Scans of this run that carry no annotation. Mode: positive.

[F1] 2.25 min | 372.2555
372.2549: 100
327.1993: 88
354.2109: 35
116.0660: 13
133.0856: 10
328.1969: 9
355.1506: 8
191.0880: 7
292.0976: 7
329.1144: 7
248.1562: 6
206.1284: 6
167.1450: 6
162.1572: 5
355.2076: 5
160.0932: 5
314.0831: 5
110.0690: 4
336.2022: 4
283.1649: 4
308.2090: 4
309.1494: 4

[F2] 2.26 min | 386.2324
386.2363: 100
341.1810: 25
292.1702: 23
186.0916: 23
368.1857: 18
235.1012: 17
234.1294: 16
188.1275: 16
299.1639: 16
221.1301: 15
325.0112: 15
342.1841: 12
131.0678: 12
240.1310: 10
341.7125: 5

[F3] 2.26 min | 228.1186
228.1149: 100
186.9541: 20
125.0547: 17
127.0633: 10
193.0710: 4
205.1090: 4

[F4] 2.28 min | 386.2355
341.1790: 100
340.2009: 41
367.2700: 37
298.1578: 35
235.1286: 34
339.1773: 34
220.8915: 29
373.2705: 28
345.2148: 28
174.1110: 26
306.1825: 25
185.0924: 23
191.0836: 22
307.1613: 21
253.0969: 21
218.1334: 21
360.2633: 20
369.2243: 20
384.2485: 13
305.8420: 13
231.0791: 11

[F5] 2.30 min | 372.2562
327.1987: 100
372.2576: 70
328.2119: 30
133.0839: 14
354.2020: 12
177.1147: 9
103.0393: 8
309.1494: 7
355.2528: 7
178.1116: 6
327.2688: 6
91.0614: 6
354.1545: 6
239.1391: 6
327.3578: 6
191.0937: 5
222.1389: 5
169.1321: 5
329.2074: 5
221.1401: 5
315.2703: 4

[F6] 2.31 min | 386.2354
386.2384: 100
341.1712: 52
368.1934: 38
384.2181: 35
327.2018: 34
207.1228: 30
89.0585: 29
104.0437: 29
174.1165: 24
258.0459: 24
371.3133: 21
339.1092: 19
367.1300: 18
368.2398: 18
349.2137: 17
234.1277: 17
343.1768: 16
342.1943: 16
342.1831: 10
371.6657: 8

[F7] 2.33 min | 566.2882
566.2902: 100
147.1205: 30
143.0749: 24
315.1902: 24
181.0979: 24
175.1064: 22
177.0926: 22
379.2236: 22
93.0667: 21
195.0963: 21
403.2257: 20
515.3152: 20
123.0810: 20
201.1214: 19
167.0788: 18
106.0328: 18
105.0696: 17
209.1250: 17
119.0834: 17
167.1055: 17
561.1667: 17
135.0739: 16

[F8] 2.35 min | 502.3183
502.3209: 100
135.0762: 16
120.0843: 15
229.1719: 11
266.1806: 10
151.1317: 8
247.1316: 8
499.8997: 8
220.1484: 8
242.1033: 8
257.1284: 8
173.0808: 8
176.1359: 8
168.0689: 8
308.2052: 8
482.2340: 7
305.1915: 7
208.1460: 7
211.1336: 7
249.1509: 6
267.1733: 6
371.1581: 6

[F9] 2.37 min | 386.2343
386.2380: 100
341.1816: 88
133.0903: 27
342.1796: 22
351.1636: 17
345.1380: 15
239.0893: 14
179.1428: 14
313.2030: 13
368.2249: 13
129.1020: 11
203.0626: 11
147.0636: 11
235.1026: 11
378.6619: 10
131.0444: 9
340.1826: 8
368.1927: 8
268.3231: 7
341.0857: 6

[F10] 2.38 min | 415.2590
398.2370: 100
380.2319: 27
292.1743: 26
399.2461: 21
381.2357: 20
204.1180: 14
246.1511: 12
160.0945: 12
383.0911: 11
248.1492: 11
122.0552: 8
368.2281: 8
370.2294: 8
204.0947: 8
413.1617: 7
326.6529: 7
321.6720: 7
238.1494: 7
388.9274: 7
400.2388: 7
400.2142: 6
398.1911: 6

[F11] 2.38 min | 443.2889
398.2375: 100
204.1205: 41
336.2106: 27
248.1472: 23
292.1791: 19
399.2422: 15
378.2294: 9
380.2371: 9
160.0769: 9
116.0650: 9
111.0448: 8
293.1673: 8
250.1708: 7
226.1023: 6
157.0553: 6
245.1285: 6
399.2928: 6
332.2235: 6
286.1432: 5
401.8354: 5

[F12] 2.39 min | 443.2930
398.2393: 100
248.1508: 43
399.2331: 17
380.2256: 15
220.1538: 13
204.1193: 12
205.1208: 11
359.1517: 11
384.1784: 10
418.2043: 10
264.1943: 9
337.0190: 9
116.0678: 9
383.2540: 9
160.1031: 9
382.1983: 9
429.2436: 8
428.1603: 8
338.1716: 8
187.1399: 7
360.8513: 7
370.2380: 7

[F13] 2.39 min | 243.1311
197.1237: 100
243.1288: 76
132.0997: 54
185.0841: 19
225.1156: 17
191.1006: 15
198.1257: 15
227.0915: 9

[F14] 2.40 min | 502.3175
502.3215: 100
133.1008: 61
86.0934: 52
500.5390: 47
500.2719: 46
81.0349: 45
155.0797: 39
264.1780: 38
242.1444: 37
379.2124: 37
83.0456: 36
201.1222: 33
487.9059: 33
251.0801: 31
140.0579: 30
173.0933: 28
158.1146: 27
279.1733: 27
457.8076: 26
500.3116: 25
228.1258: 24
277.1335: 24

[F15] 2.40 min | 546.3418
546.3435: 100
176.1351: 19
245.1677: 17
352.2294: 17
533.7888: 17
339.1590: 15
396.2780: 15
265.0925: 14
526.2712: 13
332.2033: 13
101.0714: 12
227.1355: 12
386.1071: 12
544.2279: 12
133.0607: 11
201.1232: 11
172.0990: 10
219.1189: 10
180.1239: 10
213.1321: 10
351.2358: 10
123.0769: 9

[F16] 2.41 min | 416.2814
416.2810: 100
371.2269: 36
398.2421: 18
133.0867: 7
204.1323: 5
177.1299: 5
373.2438: 4
372.2313: 4
89.0664: 4
176.1579: 4
378.0720: 4
178.1152: 3
248.1454: 3
284.1730: 3
399.2329: 3
160.1001: 3
195.1462: 3
398.1578: 3
309.1806: 3
351.1675: 3
369.1614: 3
221.1410: 3

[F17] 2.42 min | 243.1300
243.1315: 100
132.0981: 59
197.1281: 29
119.1037: 17
165.0916: 16
86.0971: 13
136.1191: 11
176.9929: 10
219.0481: 8
225.1374: 8

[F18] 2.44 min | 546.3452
546.3448: 100
264.1762: 22
101.0692: 20
307.9855: 19
366.1587: 19
263.1756: 18
269.1262: 17
84.0507: 16
192.1097: 16
544.6068: 16
157.0986: 14
432.9679: 14
201.1310: 13
486.3041: 13
473.0129: 13
333.1580: 12
186.0970: 12
201.0878: 11
270.0982: 11
522.1143: 11
472.1152: 11
544.2635: 10

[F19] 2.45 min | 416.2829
416.2843: 100
371.2268: 43
133.0839: 9
398.2352: 7
372.2268: 4
228.1203: 3
336.2128: 3
370.2347: 3
337.1658: 3
177.1095: 3
364.7386: 2
399.2183: 2
135.0866: 2
199.1709: 2
378.9733: 2
239.1323: 2
353.2168: 2
294.1407: 2
221.1410: 2
360.2025: 2
119.9608: 2
200.1025: 2

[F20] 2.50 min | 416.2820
416.2827: 100
371.2201: 48
398.2333: 42
177.1096: 21
399.2358: 18
362.8755: 7
327.1983: 7
104.0548: 6
292.1727: 6
381.1108: 6
133.0797: 6
103.0391: 6
400.2392: 6
396.8629: 6
201.1217: 5
163.0936: 5
314.6858: 5
221.1353: 5
373.2349: 5
386.3062: 4
271.1626: 4
238.9506: 4

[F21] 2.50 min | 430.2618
430.2620: 100
385.1981: 49
367.1945: 14
163.0983: 9
265.1284: 8
215.1349: 8
385.2411: 8
339.1891: 7
381.2191: 7
133.0859: 7
383.2244: 7
235.1158: 6
279.1227: 6
201.1209: 6
239.1401: 6
358.0564: 6
275.8005: 6
415.3255: 6
103.0386: 5
262.1654: 5
398.2390: 5
386.2099: 4

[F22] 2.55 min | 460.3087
460.3087: 100
415.2524: 32
416.2572: 9
442.2627: 6
431.1422: 5
417.2520: 4
177.1153: 4
309.2060: 4
458.3195: 4
265.1612: 4
415.3713: 3
160.0954: 3
133.0849: 3
413.2612: 3
429.6947: 3
166.0406: 3
195.0886: 3
445.1953: 2
204.1243: 2
372.2323: 2
288.0195: 2
359.0022: 2

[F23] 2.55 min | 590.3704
590.3749: 100
396.2539: 7
157.1038: 6
526.2676: 6
264.0924: 6
123.0760: 5
106.0459: 5
441.2751: 5
499.2037: 5
511.9840: 5
176.1212: 5
331.1395: 5
357.2445: 5
159.0662: 5
245.1171: 5
167.0861: 4
252.1555: 4
246.0814: 4
426.1035: 4
358.1527: 3
588.2695: 3
546.3148: 3

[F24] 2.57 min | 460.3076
460.3101: 100
415.2543: 32
133.0834: 10
443.2665: 4
416.2578: 3
221.1330: 3
442.2642: 3
177.1124: 2
392.7266: 2
414.2614: 2
328.1911: 2
438.0162: 2
132.0981: 2
148.0599: 2
220.1500: 2
407.1815: 2
457.2536: 2
117.0704: 2
256.1049: 2
178.1154: 2
405.0336: 2
424.1920: 2

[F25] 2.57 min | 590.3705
590.3700: 100
308.2159: 32
189.0292: 25
352.2346: 24
143.0730: 20
381.1897: 20
353.0519: 20
324.0868: 19
436.9916: 19
556.3180: 17
321.0862: 17
216.1371: 16
542.2960: 16
418.2122: 14
526.3341: 14
183.0767: 14
494.9438: 14
438.2696: 13
384.2254: 13
440.2953: 12
295.1448: 12
422.9308: 12

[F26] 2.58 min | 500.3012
486.2883: 100
456.2833: 32
248.1514: 16
380.2267: 16
336.1992: 15
457.2800: 14
424.2465: 13
458.2854: 13
453.2021: 11
497.2435: 11
487.2928: 11
204.1181: 10
132.0961: 10
306.1997: 9
394.2479: 9
217.1093: 8
174.1091: 8
498.2554: 7
350.2181: 7
202.1436: 7
395.2538: 7
262.1636: 7

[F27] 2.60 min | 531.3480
486.2878: 100
487.2907: 28
380.2253: 17
516.3092: 15
204.1157: 11
528.4814: 10
424.2616: 9
132.0960: 9
336.1931: 8
225.1157: 8
292.1860: 8
116.0651: 8
487.2258: 8
248.1468: 7
531.3489: 7
293.1831: 6
308.2008: 6
117.0665: 6
338.1685: 6
160.1009: 5
268.1299: 5
459.1191: 5

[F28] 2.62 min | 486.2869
486.2878: 100
248.1461: 35
336.1969: 22
293.1765: 21
442.2661: 16
292.1677: 13
468.2759: 11
458.2994: 8
205.1241: 8
204.1227: 7
337.1951: 6
380.2301: 6
291.1495: 5
186.0882: 5
136.0732: 5
221.1367: 5
292.1938: 5
414.2695: 5
228.1166: 5
170.0432: 4
275.0872: 4
449.1465: 4

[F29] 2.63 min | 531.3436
486.2883: 100
248.1458: 28
487.2875: 23
292.1801: 22
380.2212: 21
516.3060: 17
336.1997: 16
204.1271: 10
337.2007: 8
458.2891: 8
381.2241: 8
496.2683: 7
468.2820: 7
308.2102: 7
510.5336: 7
318.6917: 6
113.0769: 6
498.2810: 6
249.1497: 5
220.1520: 5
460.7955: 5
464.9700: 5

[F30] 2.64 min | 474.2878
474.2910: 100
430.2343: 30
429.2340: 24
472.5193: 21
267.1585: 21
89.0555: 19
270.0924: 19
448.7552: 18
147.0683: 17
103.0336: 17
120.0497: 17
461.1701: 17
139.0728: 17
447.1670: 16
262.1646: 16
185.0517: 16
428.2160: 15
200.0769: 14
456.1722: 14
458.2966: 14
172.0739: 13
431.2362: 13

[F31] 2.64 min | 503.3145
486.2924: 100
248.1457: 31
487.2991: 19
500.2849: 13
204.1250: 11
459.2989: 11
292.1753: 11
308.2009: 10
114.0917: 8
468.2868: 8
455.9101: 8
280.9301: 7
458.2860: 7
262.1615: 6
394.2154: 6
160.0965: 6
501.2819: 6
380.2387: 5
336.1770: 5
424.4274: 5
467.1717: 5
271.1266: 5

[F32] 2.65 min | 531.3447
516.2991: 100
487.2890: 64
486.2867: 50
458.2991: 39
278.1545: 34
292.1763: 32
327.1994: 32
366.2095: 32
301.1079: 26
512.3096: 25
495.2649: 25
205.1181: 24
292.2191: 24
468.2696: 24
336.1913: 23
343.8473: 23
204.1234: 22
452.2154: 22
453.2186: 21
415.1190: 21
346.0396: 20
234.1330: 19

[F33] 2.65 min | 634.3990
634.4030: 100
389.0159: 11
128.0760: 10
133.0831: 9
249.1487: 9
90.9728: 8
305.1785: 8
211.1246: 8
236.1305: 8
603.5500: 8
308.2169: 8
234.0089: 7
127.0669: 7
561.3476: 7
364.1249: 7
343.2207: 7
400.2697: 7
478.2305: 7
494.1178: 7
365.1930: 6
195.1235: 6
422.9887: 6

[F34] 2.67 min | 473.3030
459.2762: 100
133.0832: 18
89.0584: 7
456.2735: 5
228.1200: 4
177.1148: 4

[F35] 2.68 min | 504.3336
504.3369: 100
459.2801: 22
460.2804: 10
133.0834: 8
177.1096: 5
486.2911: 5
487.2866: 3
265.1631: 2
175.0953: 2
89.0580: 2
353.2233: 2
221.1390: 2
309.1840: 2
443.2481: 2
266.1565: 1
178.1205: 1
228.1153: 1
306.1958: 1
437.8946: 1
500.0415: 1
386.8676: 1
263.1613: 1

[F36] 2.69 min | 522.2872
522.2871: 100
305.1612: 6
494.2653: 5
461.2950: 5
414.8422: 4
519.3150: 4
218.1051: 4
520.3196: 4
228.1188: 4
458.1302: 3
269.0064: 3
381.1718: 3
348.1780: 3
480.2901: 3
217.0970: 3
230.0490: 3
502.2253: 3
469.7232: 3
261.1234: 3
520.2687: 3
346.0561: 3
330.1690: 3

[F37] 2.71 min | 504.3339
504.3369: 100
459.2786: 30
133.0842: 10
486.2870: 10
460.2841: 5
177.1099: 5
265.1660: 4
221.1411: 3
461.2871: 3
89.0537: 3
298.1918: 2
486.2366: 2
357.2015: 2
459.3275: 2
487.3141: 2
501.2697: 2
483.2382: 2
175.0988: 2
461.2512: 2
235.1161: 1
227.1357: 1
488.2957: 1

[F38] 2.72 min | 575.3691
530.3175: 100
248.1450: 39
531.3184: 31
336.1952: 27
292.1751: 26
204.1214: 20
560.3117: 17
293.1720: 14
575.3641: 13
532.3199: 12
337.2046: 10
384.2327: 9
502.3477: 9
278.1684: 8
380.2328: 8
176.1248: 8
160.0895: 7
468.2816: 7
341.8512: 7
228.1150: 7
352.2287: 7
372.9343: 7

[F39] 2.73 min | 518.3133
518.3164: 100
473.2512: 12
177.1103: 8
516.3059: 7
452.1573: 7
253.0617: 6
514.9709: 6
199.0435: 6
402.1246: 6
474.2836: 5
172.0371: 5
228.1158: 4
228.1380: 4
499.2830: 4
500.2917: 4
405.1184: 4
223.0251: 4
369.1672: 4
331.0451: 4
255.0074: 4
475.2718: 4
458.2423: 3

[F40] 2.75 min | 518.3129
503.3046: 100
177.1200: 39
133.0836: 34
518.3143: 25
515.7496: 20
500.3105: 17
265.0938: 17
399.2792: 17
499.2751: 16
240.1614: 15
110.0657: 15
154.0448: 14
267.1660: 14
399.8886: 14
89.0589: 14
353.2133: 14
516.3568: 13
229.1026: 13
461.2122: 13
393.1577: 13
265.1656: 12
330.1484: 12

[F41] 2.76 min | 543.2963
543.2953: 100
394.2473: 43
541.2570: 40
218.1405: 30
395.7267: 24
498.5033: 23
503.3209: 22
269.0835: 21
125.0229: 20
227.1689: 19
428.6635: 19
174.1126: 19
480.4731: 19
89.0614: 17
234.1098: 17
111.0434: 16
498.9882: 16
415.0360: 15
333.1675: 15
306.1866: 14
228.1181: 14
262.1620: 14

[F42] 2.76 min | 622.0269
622.0292: 100
540.0076: 13
558.0187: 6
425.3366: 6
413.9776: 6
247.9347: 5
574.3378: 5
524.2977: 5
227.9262: 5
311.9421: 5
106.0471: 5
610.2140: 4
494.2556: 4
336.1958: 4
240.1288: 4
430.8732: 4
289.9436: 4
575.4774: 4
290.9146: 4
291.9381: 4
353.9946: 4
288.9256: 3

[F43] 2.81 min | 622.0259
622.0228: 100
574.3409: 24
336.1990: 15
604.3467: 12
380.2192: 12
248.1478: 11
292.1938: 9
540.0182: 8
371.9770: 8
575.3074: 8
475.9791: 7
605.3420: 7
256.0867: 6
398.2277: 6
452.2763: 6
95.0437: 6
527.8954: 6
220.1526: 5
204.1211: 5
413.9767: 5
525.2385: 5
290.9207: 5

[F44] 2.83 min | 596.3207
596.3270: 100
524.6395: 21
129.0998: 18
457.1944: 18
594.3247: 18
572.3600: 16
404.2233: 14
409.9385: 13
508.1172: 12
259.0864: 11
512.3228: 11
427.0768: 11
594.0486: 10
153.0944: 10
239.1184: 9
580.9404: 9
535.0606: 9
550.3300: 9
566.2752: 9
354.0197: 9
578.3478: 8
593.3032: 8

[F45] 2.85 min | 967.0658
922.0129: 100
923.0253: 19
789.9918: 12
227.9254: 4

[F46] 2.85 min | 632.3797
618.3697: 100
632.3845: 53
588.3581: 49
248.1489: 29
262.1634: 26
424.2580: 23
380.2266: 20
350.2183: 15
612.3903: 14
213.0576: 13
590.3907: 13
394.2348: 12
288.1383: 12
160.0940: 12
468.2755: 12
391.1769: 11
281.1880: 10
512.3101: 10
336.1940: 10
204.1297: 10
301.1728: 10
233.0683: 9

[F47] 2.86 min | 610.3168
607.8284: 100
217.1015: 90
305.1728: 84
250.1203: 69
255.1581: 67
511.5190: 65
223.0373: 62
542.6514: 60
383.0132: 58
306.1824: 57
480.9106: 57
607.4377: 57
306.1534: 53
239.1432: 52
247.1332: 52
479.2538: 52
591.4182: 50
264.1685: 49
347.2094: 49
539.2173: 48
140.9964: 44
300.1559: 43

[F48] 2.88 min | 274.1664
95.0835: 100
203.1380: 94
89.0650: 85
228.1348: 68
124.0772: 64
221.1273: 58
257.2068: 50
256.1321: 49
228.9567: 11

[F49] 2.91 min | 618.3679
167.0823: 100
268.9278: 72
336.2072: 72
393.9735: 71
86.0930: 70
302.1245: 66
225.9294: 61
540.0124: 55
618.3726: 55
230.9306: 52
563.2734: 52
259.0529: 51
398.2567: 48
602.4062: 48
589.2894: 46
248.9087: 45
444.7533: 45
616.4254: 44
209.0967: 43
229.9804: 43
314.0080: 43
502.0899: 43

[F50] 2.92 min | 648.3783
648.3844: 100
632.3857: 72
631.3529: 47
218.1353: 38
262.1621: 31
438.2709: 23
633.3870: 21
306.1884: 21
394.2386: 19
483.0807: 12
307.1856: 12
107.0639: 11
350.2149: 11
333.1415: 10
155.1058: 10
89.0555: 10
133.0882: 9
482.2989: 9
553.8762: 9
155.0688: 9
375.1867: 9
483.2902: 9

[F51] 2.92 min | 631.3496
629.3157: 100
350.2137: 83
438.2636: 62
239.1522: 37
262.1591: 37
279.2356: 35
229.1218: 35
426.0834: 35
506.0847: 35
306.8549: 33
439.2757: 32
307.1920: 32
389.1213: 32
183.1073: 29
416.7138: 29
598.7715: 28
221.1165: 28
430.1851: 28
133.0808: 24
215.0259: 24
418.1268: 24
167.0764: 24

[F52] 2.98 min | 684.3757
684.3769: 100
226.1708: 35
215.1384: 31
493.1301: 30
320.8408: 28
241.0898: 26
308.1056: 25
608.9543: 25
256.8140: 25
597.9457: 24
172.0616: 24
455.2703: 23
489.2859: 23
404.0317: 22
209.0905: 20
432.7948: 20
585.0438: 20
582.3065: 19
614.5062: 19
402.1931: 18
334.0889: 17
381.7896: 17

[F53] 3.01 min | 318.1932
133.0850: 100
89.0577: 31
177.1094: 22
90.0611: 18
111.0693: 16
265.1671: 15
152.1016: 13
227.0518: 13
155.0952: 12
164.0993: 12
194.0530: 11
193.0483: 11
237.0191: 11
102.0659: 10
178.1136: 10
309.1900: 9
115.0718: 9
124.0781: 9
134.0913: 8
263.1523: 8
294.0429: 7
117.0916: 7

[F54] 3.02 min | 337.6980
89.0594: 100
144.0731: 92
133.0846: 90
330.1922: 60
233.1332: 59
174.1114: 56
175.1342: 54
205.0833: 54
319.1908: 48
97.0704: 45
188.1028: 44
287.1422: 44
307.1655: 42
190.0481: 40
301.0963: 39
154.0514: 39
177.1115: 39
196.0824: 39
306.1660: 38
257.1398: 35
221.1361: 34
315.1512: 33

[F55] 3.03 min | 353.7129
159.0896: 100
271.1017: 81
352.1859: 77
144.0813: 74
116.0885: 66
132.0815: 66
337.2154: 66
165.0908: 63
336.1921: 60
291.1521: 57
204.1214: 56
292.1767: 56
314.8859: 56
293.0433: 54
271.1447: 50
236.9122: 49
262.0468: 48
293.1504: 46
313.1953: 44
290.1837: 41
335.1388: 40
336.2342: 39

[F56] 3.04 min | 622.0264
622.0283: 100
540.0094: 11
567.5730: 7
477.9859: 7
434.1375: 6
579.8773: 6
248.9132: 5
286.0816: 5
227.9261: 5
602.4095: 5
368.2025: 5
602.3889: 5
457.9842: 4
383.1873: 4
206.9678: 4
291.9341: 4
364.2254: 4
309.9481: 4
350.9423: 4
277.1209: 4
141.0589: 4
478.9944: 4

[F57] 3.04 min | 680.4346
680.4363: 100
131.0747: 28
662.4031: 28
652.4861: 27
133.1045: 26
408.1136: 24
432.8433: 23
379.9965: 22
228.1663: 20
369.1364: 20
287.1230: 19
435.7795: 19
526.5884: 19
379.1646: 18
427.1261: 18
177.0930: 16
479.0439: 16
642.3083: 16
623.2994: 15
519.9367: 12
654.2484: 12
454.2577: 12

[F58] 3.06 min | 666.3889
666.3869: 100
622.0262: 34
649.3703: 15
131.0691: 8
623.0441: 7
650.3810: 7
454.1323: 7
640.8643: 6
177.1084: 6
588.9471: 6
289.1308: 6
433.7449: 5
86.0950: 5
503.3017: 5
505.1752: 5
269.1656: 5
190.0042: 5
353.2370: 5
412.2014: 5
311.9167: 5
649.2946: 5
441.2299: 5

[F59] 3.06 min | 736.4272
736.4299: 100
719.3974: 35
720.4307: 25
482.3036: 21
438.2735: 20
195.1183: 18
526.3169: 15
350.2178: 15
607.5513: 15
133.0834: 15
121.0986: 14
721.4263: 14
435.9999: 13
288.1471: 13
724.4490: 12
306.1562: 12
264.1823: 11
298.1359: 11
261.1220: 11
306.2093: 11
367.0493: 11
231.1173: 11

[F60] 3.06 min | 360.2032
177.1100: 100
351.2051: 79
133.0876: 62
350.2131: 49
227.1830: 46
89.0583: 44
199.1708: 39
221.1323: 35
262.1218: 35
232.1208: 32
360.2011: 30
344.1830: 30
336.1403: 28
293.1776: 27
331.1726: 25
134.0879: 24
175.0915: 22
283.1548: 22
309.2084: 21
273.1539: 20
265.0558: 19
325.1174: 18

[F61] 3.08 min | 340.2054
89.0574: 100
133.0852: 46
265.1668: 15
146.0902: 13
159.1141: 13
178.1235: 12
321.2794: 12
177.1159: 11
283.1787: 11
304.0890: 11
291.0956: 11
195.1261: 11
221.1425: 11
178.1078: 11
328.1956: 10
318.1898: 10
90.0646: 10
217.0837: 9
239.1462: 9
338.1093: 9
281.0642: 9
327.1975: 9

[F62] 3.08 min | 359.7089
89.0563: 100
177.1093: 45
188.0991: 35
133.0836: 28
233.0659: 27
351.1919: 24
341.2198: 16
166.0891: 16
228.1641: 14
329.6845: 13
240.1070: 13
349.1094: 12
255.1702: 11
199.0947: 10
276.1552: 9
282.0320: 9
321.1230: 9
218.1039: 8
153.0570: 8
195.1147: 7
199.1748: 7
243.1205: 7

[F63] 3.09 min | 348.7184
133.0826: 100
89.0561: 40
177.1079: 37
221.1384: 22
188.0998: 22
265.1570: 17
135.0944: 16
210.0983: 15
215.1695: 14
283.1677: 14
253.1268: 14
134.0869: 13
173.9895: 12
243.1464: 12
330.1316: 12
178.1090: 12
168.1176: 11
321.0887: 11
302.0069: 9
347.2020: 8
222.1337: 7
257.0981: 6

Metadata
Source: Homo sapiens
Acquired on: maXis
Study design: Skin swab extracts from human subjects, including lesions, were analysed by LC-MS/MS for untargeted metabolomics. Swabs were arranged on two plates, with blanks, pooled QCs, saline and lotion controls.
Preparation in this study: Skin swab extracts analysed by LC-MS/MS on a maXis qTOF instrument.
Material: skin swab extract
Data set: skin swabs
Keywords: skin swabs, lesions
